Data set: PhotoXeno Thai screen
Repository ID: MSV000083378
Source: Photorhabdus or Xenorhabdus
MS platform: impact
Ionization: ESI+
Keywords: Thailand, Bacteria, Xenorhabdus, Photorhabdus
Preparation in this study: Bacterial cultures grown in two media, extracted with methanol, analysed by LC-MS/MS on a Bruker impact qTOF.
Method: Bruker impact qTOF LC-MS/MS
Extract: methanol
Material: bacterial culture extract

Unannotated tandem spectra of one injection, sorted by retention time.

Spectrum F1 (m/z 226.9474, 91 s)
158.963 (999) 139.057 (330) 108.988 (160) 173.107 (144) 140.058 (139) 225.200 (129) 105.044 (103) 121.063 (103) 209.152 (98) 224.198 (93) 129.058 (88) 174.133 (88) 181.113 (77) 188.126 (72)

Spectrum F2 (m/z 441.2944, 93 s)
441.297 (999) 236.034 (217) 309.086 (193) 315.155 (110) 175.032 (97) 226.951 (68) 158.964 (68) 377.076 (37) 291.075 (33) 303.097 (30) 254.077 (29) 237.032 (27) 157.081 (27) 162.049 (25)

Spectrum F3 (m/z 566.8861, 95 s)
226.951 (999) 158.965 (466) 175.034 (423) 204.061 (276) 249.062 (149) 362.926 (124) 294.937 (94) 411.117 (83) 311.010 (79) 207.059 (64) 273.118 (59) 309.087 (57) 430.914 (50) 205.063 (44)

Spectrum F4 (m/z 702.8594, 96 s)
175.034 (999) 204.061 (208) 327.081 (186) 226.953 (154) 311.009 (108) 249.059 (107) 395.070 (96) 356.108 (81) 268.055 (60) 158.964 (56) 309.085 (53) 205.061 (47) 508.159 (46) 483.187 (41)

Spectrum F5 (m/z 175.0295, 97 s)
101.003 (999) 128.060 (211) 117.069 (187) 130.065 (182) 129.069 (131) 100.111 (118) 107.059 (90) 127.051 (90) 118.064 (85) 123.091 (85) 173.127 (85) 95.060 (82) 160.080 (74) 95.048 (72)

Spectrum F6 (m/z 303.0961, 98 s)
136.062 (999) 137.064 (819) 175.034 (391) 105.069 (387) 151.086 (376) 236.033 (295) 132.101 (225) 145.060 (225) 96.080 (214) 243.084 (192) 147.116 (184) 194.994 (181) 106.076 (170) 144.116 (170)

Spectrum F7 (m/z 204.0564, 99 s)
118.064 (999) 146.059 (548) 143.072 (481) 97.967 (338) 115.053 (323) 144.079 (310) 131.048 (226) 130.064 (225) 117.056 (214) 107.048 (212) 132.079 (181) 117.067 (154) 142.064 (138) 170.059 (118)

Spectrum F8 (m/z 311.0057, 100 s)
175.035 (999) 128.071 (121) 162.050 (118) 131.044 (97) 308.151 (88) 98.093 (86) 128.950 (83) 130.085 (83) 121.028 (80) 227.139 (80) 132.079 (77) 309.085 (72) 149.070 (69) 124.964 (67)

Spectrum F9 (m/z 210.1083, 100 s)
133.064 (999) 132.080 (652) 150.090 (593) 105.069 (567) 151.123 (442) 131.049 (328) 129.069 (315) 115.053 (270) 128.061 (209) 107.048 (204) 120.080 (198) 117.056 (158) 103.053 (130) 136.098 (121)

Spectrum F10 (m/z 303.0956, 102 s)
136.061 (999) 137.064 (239) 105.068 (204) 128.107 (119) 119.059 (112) 138.066 (100) 176.965 (88) 165.055 (84) 303.097 (72) 102.929 (70) 127.048 (64) 132.100 (59) 147.112 (59) 114.057 (57)

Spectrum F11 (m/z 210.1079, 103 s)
133.064 (999) 150.090 (667) 129.069 (502) 132.080 (502) 105.069 (461) 151.122 (351) 131.048 (307) 115.053 (263) 107.048 (207) 128.061 (201) 103.053 (176) 120.079 (122) 117.057 (94) 134.068 (86)

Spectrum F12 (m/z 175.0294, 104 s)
101.002 (999) 128.061 (722) 117.070 (345) 123.090 (300) 110.083 (193) 103.052 (190) 136.073 (178) 160.066 (143) 95.059 (137) 133.068 (131) 157.078 (128) 96.042 (119) 95.082 (116) 111.983 (110)

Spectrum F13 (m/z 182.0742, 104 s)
101.002 (999) 97.967 (976) 107.048 (523) 123.043 (485) 128.936 (316) 136.072 (288) 135.089 (250) 95.047 (236) 115.055 (236) 133.075 (203) 98.059 (179) 100.930 (179) 126.968 (179) 141.068 (179)

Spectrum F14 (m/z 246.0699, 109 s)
120.080 (999) 103.052 (581) 98.059 (470) 105.032 (464) 147.090 (464) 154.073 (464) 114.036 (450) 107.048 (418) 114.090 (385) 202.078 (372) 113.963 (366) 130.005 (346) 151.086 (346) 111.090 (340)

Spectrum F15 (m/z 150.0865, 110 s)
103.053 (999) 123.091 (168) 117.055 (151) 131.049 (103) 104.057 (87) 105.043 (82) 127.054 (75) 136.099 (73) 109.078 (68) 122.079 (59) 106.063 (58) 106.048 (49) 109.979 (48) 102.042 (46)

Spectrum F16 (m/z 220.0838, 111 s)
191.086 (999) 136.075 (851) 192.093 (354) 189.069 (294) 123.044 (276) 119.048 (252) 95.048 (221) 103.054 (221) 190.078 (156) 159.081 (132) 130.064 (125) 113.046 (121) 131.085 (112) 107.049 (97)

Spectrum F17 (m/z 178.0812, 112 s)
101.002 (999) 129.069 (369) 117.068 (326) 97.967 (286) 128.060 (266) 115.053 (228) 155.059 (156) 133.063 (148) 135.090 (146) 136.073 (146) 95.085 (118) 130.073 (115) 103.054 (105) 134.062 (105)

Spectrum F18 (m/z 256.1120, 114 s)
120.080 (999) 182.080 (483) 113.058 (252) 256.116 (252) 121.084 (244) 131.046 (237) 98.069 (235) 103.054 (235) 101.087 (221) 143.956 (217) 175.032 (210) 101.003 (199) 166.087 (190) 121.075 (181)

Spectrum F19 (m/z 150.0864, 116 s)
103.053 (999) 123.091 (324) 131.047 (128) 122.083 (125) 105.043 (87) 107.058 (85) 95.059 (78) 95.048 (77) 125.104 (68) 124.098 (63) 110.036 (59) 110.083 (56) 118.064 (50) 102.045 (47)

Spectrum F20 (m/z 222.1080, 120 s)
191.085 (999) 133.074 (354) 192.092 (345) 141.069 (282) 131.049 (239) 103.053 (225) 115.054 (213) 189.070 (210) 144.079 (205) 159.080 (205) 101.022 (201) 131.083 (189) 134.094 (160) 118.064 (154)

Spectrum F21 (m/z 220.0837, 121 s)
191.086 (999) 192.092 (448) 144.081 (248) 103.053 (233) 115.053 (199) 141.069 (183) 131.083 (171) 204.101 (141) 189.069 (124) 117.069 (123) 187.074 (121) 190.076 (116) 186.093 (114) 101.021 (112)

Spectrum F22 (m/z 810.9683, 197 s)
188.092 (999) 170.081 (624) 138.054 (438) 128.070 (264) 126.054 (215) 168.066 (198) 218.066 (173) 608.229 (154) 421.146 (144) 204.087 (139) 189.095 (94) 146.081 (80) 171.085 (72) 405.152 (68)

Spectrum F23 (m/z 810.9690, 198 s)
188.092 (999) 170.081 (461) 608.229 (404) 138.054 (257) 421.146 (235) 218.066 (146) 168.065 (144) 609.233 (114) 189.094 (110) 405.151 (109) 204.086 (102) 423.161 (93) 128.070 (77) 126.054 (71)

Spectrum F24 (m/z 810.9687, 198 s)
188.092 (999) 170.081 (408) 608.229 (400) 138.054 (232) 421.145 (206) 168.066 (165) 204.087 (137) 218.066 (131) 405.151 (108) 189.094 (95) 609.233 (91) 423.160 (88) 128.070 (81) 126.054 (71)

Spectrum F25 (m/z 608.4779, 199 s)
138.055 (999) 188.092 (949) 170.081 (700) 128.070 (394) 126.054 (278) 168.065 (212) 218.067 (200) 146.081 (151) 189.096 (123) 96.043 (93) 421.144 (84) 139.057 (82) 200.055 (82) 110.058 (80)

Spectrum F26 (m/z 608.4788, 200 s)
188.092 (999) 138.054 (679) 170.081 (602) 168.065 (307) 218.065 (228) 421.145 (205) 608.482 (178) 128.070 (152) 204.086 (151) 405.150 (96) 146.081 (85) 423.161 (85) 126.054 (84) 189.095 (77)

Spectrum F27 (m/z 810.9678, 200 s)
188.092 (999) 608.230 (412) 170.081 (401) 138.054 (244) 421.145 (230) 168.065 (177) 218.066 (134) 204.087 (127) 405.150 (111) 609.233 (109) 189.095 (99) 423.160 (94) 128.070 (83) 126.054 (61)

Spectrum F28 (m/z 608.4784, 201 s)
188.092 (999) 138.054 (634) 170.081 (543) 168.065 (252) 421.144 (195) 218.066 (183) 128.070 (169) 608.484 (150) 126.054 (113) 204.086 (109) 189.095 (107) 405.151 (97) 423.159 (87) 146.080 (62)

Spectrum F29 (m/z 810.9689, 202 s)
188.092 (999) 608.229 (422) 170.081 (398) 138.054 (227) 421.145 (217) 168.066 (177) 218.066 (126) 204.087 (118) 609.232 (113) 405.150 (94) 128.070 (86) 423.161 (83) 189.095 (83) 126.054 (69)

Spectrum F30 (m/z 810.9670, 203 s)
188.092 (999) 608.229 (419) 170.081 (402) 138.054 (240) 421.145 (223) 168.066 (188) 218.066 (136) 204.087 (128) 609.232 (105) 405.150 (105) 189.095 (87) 128.070 (81) 423.160 (79) 810.971 (68)

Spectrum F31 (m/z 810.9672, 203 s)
188.092 (999) 608.229 (414) 170.081 (386) 138.054 (234) 421.145 (200) 168.066 (163) 218.066 (132) 204.087 (127) 609.232 (107) 405.151 (104) 423.160 (84) 189.095 (80) 128.070 (79) 810.969 (75)

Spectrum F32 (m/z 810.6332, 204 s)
188.092 (999) 608.229 (408) 170.081 (373) 138.054 (223) 421.145 (202) 168.065 (164) 218.066 (133) 204.087 (123) 609.233 (105) 405.150 (101) 189.095 (90) 128.070 (80) 423.161 (75) 810.635 (64)

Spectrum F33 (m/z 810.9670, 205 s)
188.092 (999) 608.229 (421) 170.081 (390) 138.054 (221) 421.145 (200) 168.065 (168) 204.087 (129) 218.066 (117) 405.150 (109) 609.233 (101) 128.070 (85) 189.095 (82) 423.160 (76) 810.970 (65)

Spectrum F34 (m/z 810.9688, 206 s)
188.092 (999) 608.229 (420) 170.081 (414) 138.054 (229) 421.146 (212) 168.066 (168) 218.066 (142) 204.087 (118) 405.151 (113) 609.233 (109) 189.095 (91) 423.161 (81) 128.070 (76) 126.054 (54)

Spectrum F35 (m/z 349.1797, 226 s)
349.183 (999) 133.031 (188) 104.999 (107) 221.095 (79) 105.068 (64) 132.044 (58) 128.081 (55) 100.073 (44) 134.028 (41) 137.024 (41) 174.064 (38) 257.092 (36) 150.056 (35) 120.079 (34)

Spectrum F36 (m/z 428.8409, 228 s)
428.846 (999) 116.070 (723) 389.171 (181) 213.124 (144) 295.114 (136) 426.194 (111) 425.193 (106) 150.078 (104) 129.102 (97) 407.178 (92) 341.151 (83) 390.174 (70) 229.118 (53) 231.097 (50)

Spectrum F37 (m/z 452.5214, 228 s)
279.137 (999) 452.524 (553) 187.107 (294) 174.113 (186) 428.845 (133) 280.140 (130) 128.105 (129) 262.110 (125) 429.179 (89) 116.069 (73) 429.513 (65) 156.102 (54) 390.833 (49) 129.101 (46)

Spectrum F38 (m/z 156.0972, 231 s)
103.053 (999) 143.073 (764) 105.043 (452) 128.105 (371) 115.054 (344) 130.066 (267) 100.944 (258) 129.044 (217) 117.069 (203) 127.085 (199) 102.046 (181) 95.050 (167) 105.031 (167) 96.963 (163)

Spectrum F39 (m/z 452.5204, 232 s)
279.137 (999) 174.113 (685) 128.106 (473) 132.102 (172) 156.102 (165) 371.176 (135) 280.140 (108) 262.111 (95) 175.115 (93) 281.132 (63) 366.201 (52) 452.523 (43) 327.068 (39) 281.097 (36)

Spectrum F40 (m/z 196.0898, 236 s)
97.991 (999) 98.059 (545) 107.048 (483) 170.051 (384) 135.042 (376) 181.077 (351) 116.001 (322) 126.077 (277) 191.086 (260) 137.046 (231) 135.089 (219) 124.112 (215) 138.020 (210) 169.134 (206)

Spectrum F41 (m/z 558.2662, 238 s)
385.164 (999) 212.059 (680) 403.174 (459) 230.070 (416) 386.168 (148) 248.080 (124) 297.148 (98) 168.069 (79) 404.179 (77) 272.081 (62) 213.063 (54) 315.158 (41) 166.054 (38) 290.091 (33)

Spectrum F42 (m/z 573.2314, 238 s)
310.134 (999) 401.136 (637) 313.121 (374) 400.129 (293) 241.063 (270) 311.139 (262) 183.034 (259) 242.070 (167) 243.078 (163) 269.131 (119) 313.157 (116) 402.140 (113) 359.126 (111) 199.053 (107)

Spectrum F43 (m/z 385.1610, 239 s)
120.080 (999) 212.062 (687) 211.144 (479) 128.106 (472) 166.087 (472) 230.071 (395) 166.054 (317) 132.100 (266) 168.069 (215) 107.048 (166) 184.065 (145) 120.044 (144) 158.081 (144) 183.150 (121)

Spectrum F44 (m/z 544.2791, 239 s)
371.176 (999) 369.186 (231) 372.179 (167) 257.107 (114) 387.197 (82) 275.118 (81) 143.039 (72) 370.190 (69) 327.178 (49) 411.138 (46) 256.103 (33) 211.129 (31) 161.050 (31) 216.082 (28)

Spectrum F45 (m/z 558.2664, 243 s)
385.165 (999) 212.059 (612) 403.175 (480) 230.070 (367) 386.168 (159) 297.149 (94) 404.179 (92) 248.080 (84) 430.077 (78) 166.054 (71) 168.070 (70) 136.042 (63) 168.014 (55) 213.063 (52)

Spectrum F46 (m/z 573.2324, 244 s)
310.134 (999) 401.136 (638) 400.128 (370) 313.121 (339) 311.138 (282) 241.063 (274) 183.033 (186) 242.072 (176) 313.158 (159) 359.128 (151) 402.139 (133) 269.132 (127) 243.079 (110) 328.144 (110)

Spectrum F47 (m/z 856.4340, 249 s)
557.257 (999) 244.128 (700) 314.134 (551) 856.439 (334) 359.157 (240) 613.316 (225) 411.139 (224) 558.260 (194) 412.137 (133) 296.124 (111) 183.111 (103) 282.182 (92) 413.200 (90) 315.138 (88)

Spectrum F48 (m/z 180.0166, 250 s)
117.056 (999) 116.048 (155) 135.092 (146) 136.098 (138) 120.067 (106) 107.059 (103) 97.967 (101) 143.073 (98) 115.053 (80) 101.001 (77) 118.060 (77) 121.075 (72) 116.061 (57) 122.082 (50)

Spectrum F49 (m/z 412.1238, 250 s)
222.032 (999) 180.021 (753) 239.058 (412) 224.029 (365) 182.018 (217) 193.053 (197) 223.034 (141) 241.054 (128) 181.024 (76) 166.042 (70) 195.049 (58) 240.061 (53) 225.033 (37) 178.042 (32)

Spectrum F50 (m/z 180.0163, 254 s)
135.090 (999) 121.075 (519) 136.097 (467) 107.060 (296) 122.083 (271) 120.066 (234) 117.056 (227) 163.086 (176) 117.067 (141) 119.060 (118) 162.091 (110) 115.053 (83) 97.967 (78) 108.066 (68)

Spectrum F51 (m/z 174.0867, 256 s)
103.054 (999) 128.062 (914) 115.052 (789) 101.001 (736) 117.069 (539) 132.099 (513) 113.962 (480) 129.069 (434) 128.105 (427) 116.005 (355) 99.026 (335) 155.058 (322) 116.986 (276) 123.089 (263)

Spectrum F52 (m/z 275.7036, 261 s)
114.090 (999) 142.086 (647) 213.160 (261) 112.086 (228) 225.171 (128) 100.111 (80) 185.165 (65) 95.059 (58) 115.093 (56) 220.088 (52) 143.089 (45) 214.162 (32) 227.175 (26) 150.130 (21)

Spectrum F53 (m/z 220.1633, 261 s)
162.091 (999) 192.093 (526) 191.086 (505) 117.068 (206) 163.096 (168) 145.066 (161) 114.090 (129) 193.095 (111) 120.080 (107) 134.957 (105) 159.011 (64) 177.142 (56) 103.052 (53) 131.086 (53)

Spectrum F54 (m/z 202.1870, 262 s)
190.076 (999) 128.060 (859) 116.974 (779) 189.071 (759) 155.059 (619) 105.043 (579) 145.075 (579) 143.077 (569) 115.053 (549) 110.094 (500) 178.079 (470) 107.022 (460) 159.092 (420) 192.095 (420)

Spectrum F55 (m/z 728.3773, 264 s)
429.193 (999) 314.134 (534) 613.323 (485) 116.069 (369) 324.107 (325) 333.145 (320) 452.171 (301) 235.104 (286) 725.375 (271) 373.139 (252) 181.041 (247) 195.145 (247) 326.140 (247) 430.240 (242)

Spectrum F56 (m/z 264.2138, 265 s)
114.090 (999) 142.086 (563) 213.160 (360) 185.165 (185) 150.129 (167) 202.191 (151) 115.093 (64) 262.098 (52) 196.133 (49) 143.089 (44) 214.163 (38) 100.074 (27) 182.118 (24) 186.168 (22)

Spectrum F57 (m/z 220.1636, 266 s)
191.085 (999) 192.092 (608) 177.139 (296) 165.103 (259) 134.956 (256) 109.075 (253) 108.067 (152) 135.090 (149) 120.067 (114) 193.094 (106) 97.990 (95) 118.924 (95) 130.065 (89) 144.080 (88)

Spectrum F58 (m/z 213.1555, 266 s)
98.059 (999) 114.091 (715) 195.092 (666) 211.145 (602) 120.080 (570) 138.127 (568) 121.083 (549) 104.056 (384) 154.073 (344) 115.053 (328) 196.096 (243) 109.075 (164) 103.053 (158) 122.087 (151)

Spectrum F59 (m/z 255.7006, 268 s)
128.106 (999) 132.102 (456) 114.091 (424) 134.955 (342) 253.191 (342) 209.101 (278) 107.049 (269) 207.090 (260) 95.084 (255) 142.085 (251) 209.162 (251) 131.047 (242) 178.108 (237) 235.145 (233)

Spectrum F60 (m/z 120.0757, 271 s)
103.053 (999) 105.044 (219) 104.056 (102) 95.048 (82) 102.045 (77) 118.065 (71)
